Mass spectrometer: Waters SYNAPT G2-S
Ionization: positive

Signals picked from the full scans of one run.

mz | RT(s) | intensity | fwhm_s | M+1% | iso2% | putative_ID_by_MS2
662.4043 | 550 | 8.6e3 | 39 | - | - |
729.1213 | 550 | 8.5e3 | 61 | - | - |
640.4063 | 554 | 9.1e4 | 27 | 26 | - |
679.4363 | 554 | 8.5e4 | 18 | - | - |
772.4847 | 554 | 7.4e4 | 18 | 27 | - |
774.4958 | 554 | 4.8e4 | 13 | - | - |
729.4599 | 554 | 4.7e4 | 27 | - | - |
665.4126 | 554 | 2.5e4 | 43 | 58 | - |
662.4496 | 554 | 1.9e4 | 25 | - | - |
687.9236 | 554 | 1.5e4 | 65 | - | - |
650.7389 | 554 | 1.3e4 | 16 | - | - |
669.4072 | 554 | 9.9e3 | 35 | - | - |
551.3526 | 557 | 8.3e5 | 16 | - | - |
595.3784 | 557 | 4.6e5 | 16 | - | - |
752.4815 | 557 | 4.9e4 | 16 | - | - |
825.5317 | 557 | 2.3e4 | 21 | - | - |
847.5417 | 557 | 1.9e4 | 21 | - | - |
760.4702 | 557 | 1.8e4 | 43 | - | - |
636.0648 | 557 | 1.1e4 | 18 | - | - |
177.1118 | 557 | 1.0e4 | 86 | - | - |
699.7715 | 557 | 8.1e3 | 21 | - | - |
654.4021 | 557 | 7.8e3 | 61 | - | - |
633.3934 | 557 | 7.3e3 | 43 | - | - |
730.4676 | 562 | 4.3e4 | 21 | - | - |
803.5110 | 562 | 2.5e4 | 43 | - | - |
621.3874 | 562 | 2.1e4 | 34 | - | - |
741.4690 | 562 | 1.9e4 | 56 | - | - |
133.0858 | 562 | 1.7e4 | 94 | - | - |
643.3996 | 562 | 1.7e4 | 18 | 70 | - |
760.5797 | 562 | 1.6e4 | 47 | - | - |
662.4130 | 562 | 1.3e4 | 65 | - | - |
656.4146 | 562 | 1.1e4 | 43 | - | - |
670.0858 | 562 | 8.8e3 | 21 | 172 | - |
205.1427 | 562 | 7.1e3 | 74 | - | - |
806.5610 | 562 | 5.9e3 | 30 | - | - |
781.4983 | 566 | 2.7e4 | 48 | - | - |
697.4347 | 566 | 2.6e4 | 57 | - | - |
654.4096 | 566 | 2.5e4 | 47 | - | - |
789.4911 | 566 | 1.8e4 | 64 | 65 | - |
694.9319 | 566 | 1.5e4 | 30 | - | - |
699.4363 | 566 | 1.5e4 | 18 | - | - |
716.9456 | 566 | 1.5e4 | 30 | - | - |
147.1014 | 566 | 1.1e4 | 78 | - | - |
524.3681 | 571 | 2.8e6 | 18 | - | - | LPC 18:0, C26H54NO7P [M+H]+
738.4605 | 571 | 2.8e4 | 30 | - | - |
664.4278 | 571 | 2.8e4 | 18 | - | - |
759.4873 | 571 | 2.7e4 | 39 | 47 | - |
737.4716 | 571 | 2.7e4 | 34 | - | - |
742.4655 | 571 | 2.1e4 | 39 | 45 | - |
745.4644 | 571 | 2.0e4 | 56 | 57 | - |
832.5299 | 571 | 2.0e4 | 30 | - | - |
810.5195 | 571 | 2.0e4 | 34 | 70 | - |
726.4594 | 571 | 1.8e4 | 57 | 68 | - |
770.4935 | 571 | 1.8e4 | 55 | - | - |
818.5094 | 571 | 1.6e4 | 39 | 62 | - |
839.5354 | 571 | 1.4e4 | 77 | - | - |
814.5088 | 571 | 1.4e4 | 76 | - | - |
675.4279 | 571 | 1.1e4 | 43 | - | - |
753.1382 | 571 | 7.5e3 | 43 | - | - |
788.9960 | 571 | 7.3e3 | 35 | - | - |
797.4954 | 575 | 2.6e4 | 44 | 41 | 78 |
767.4785 | 575 | 2.5e4 | 53 | 55 | - |
759.4765 | 575 | 2.5e4 | 64 | 50 | - |
720.4517 | 575 | 2.4e4 | 39 | 38 | 69 |
746.4658 | 575 | 2.4e4 | 34 | 66 | - |
733.4486 | 575 | 2.3e4 | 48 | - | - |
755.4737 | 575 | 2.2e4 | 53 | - | - |
764.4766 | 575 | 2.2e4 | 39 | - | - |
739.4524 | 575 | 2.2e4 | 48 | - | - |
777.4890 | 575 | 2.2e4 | 48 | - | - |
693.4419 | 575 | 2.2e4 | 25 | - | - |
801.5002 | 575 | 2.1e4 | 52 | 71 | - |
793.4946 | 575 | 2.1e4 | 39 | 75 | - |
704.4352 | 575 | 2.1e4 | 43 | - | - |
683.4209 | 575 | 2.0e4 | 30 | - | - |
713.4415 | 575 | 2.0e4 | 64 | - | - |
689.4282 | 575 | 1.9e4 | 39 | - | - |
706.4410 | 575 | 1.9e4 | 51 | 68 | 81 |
718.4415 | 575 | 1.9e4 | 35 | - | - |
763.4782 | 575 | 1.9e4 | 60 | 67 | - |
721.4447 | 575 | 1.9e4 | 60 | - | - |
776.4890 | 575 | 1.8e4 | 39 | - | - |
743.4669 | 575 | 1.8e4 | 52 | - | - |
744.4684 | 575 | 1.7e4 | 48 | 47 | - |
748.4779 | 575 | 1.7e4 | 69 | - | - |
843.5277 | 575 | 1.6e4 | 69 | 85 | 91 |
701.4307 | 575 | 1.6e4 | 21 | 77 | - |
714.4433 | 575 | 1.6e4 | 69 | - | - |
835.5187 | 575 | 1.5e4 | 48 | - | - |
834.5219 | 575 | 1.5e4 | 60 | - | - |
671.4147 | 575 | 1.4e4 | 99 | - | - |
760.9700 | 575 | 1.4e4 | 52 | - | - |
806.4947 | 575 | 1.3e4 | 56 | - | - |
794.4884 | 575 | 1.3e4 | 64 | - | - |
786.4812 | 575 | 1.2e4 | 39 | - | - |
752.9677 | 575 | 1.2e4 | 51 | - | - |
730.0512 | 575 | 1.2e4 | 39 | - | - |
661.4076 | 575 | 1.2e4 | 60 | - | - |
707.4316 | 575 | 1.2e4 | 35 | - | - |
738.8577 | 575 | 1.1e4 | 34 | - | - |
